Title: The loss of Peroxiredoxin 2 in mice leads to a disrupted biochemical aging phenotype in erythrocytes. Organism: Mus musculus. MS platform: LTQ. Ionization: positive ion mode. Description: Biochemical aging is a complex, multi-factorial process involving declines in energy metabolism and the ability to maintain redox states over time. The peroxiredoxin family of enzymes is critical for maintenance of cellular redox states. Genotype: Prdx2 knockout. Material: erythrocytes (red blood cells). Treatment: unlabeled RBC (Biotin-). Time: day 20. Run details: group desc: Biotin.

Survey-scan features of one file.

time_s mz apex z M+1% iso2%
38 292.8 1.2e5 1 14 -
38 478.7 1.1e5 - - -
38 730.4 1.0e5 1 32 -
38 814.4 9.8e4 1 38 -
38 830.3 9.6e4 - - -
38 444.6 9.3e4 1 16 21
39 189.2 1.9e6 - - -
39 236.1 1.3e5 - - -
39 104.2 5.9e6 1 6 13
39 175.1 1.3e6 1 8 2
39 198.2 1.4e5 - - -
39 213.1 1.1e5 1 21 27
39 134.1 8.5e5 - - -
39 133.1 2.7e5 - - -
39 164.0 1.9e5 - - -
39 185.1 1.3e5 - - -
40 147.1 2.0e6 - - -
40 126.1 1.2e5 - - -
40 226.1 5.5e5 - - -
40 210.1 2.3e5 - - -
40 120.1 1.8e5 - - -
40 277.0 1.2e5 1 21 -
40 184.1 1.0e5 - - -
41 285.9 1.2e6 1 7 3
41 204.1 9.9e4 - - -
41 397.0 9.6e4 1 17 -
41 162.1 2.0e6 1 9 -
41 148.1 4.7e5 - - -
41 201.2 1.5e5 - - -
41 472.7 1.3e5 1 12 7
41 170.0 1.2e6 - - -
41 356.9 7.3e5 1 14 -
41 152.1 3.6e5 - - -
41 339.1 2.8e5 1 17 6
41 356.0 2.6e5 - - -
41 187.9 2.1e5 - - -
41 219.9 1.8e5 1 16 -
41 187.2 1.4e5 - - -
41 338.2 1.1e5 - - -
42 118.1 2.0e6 1 8 -
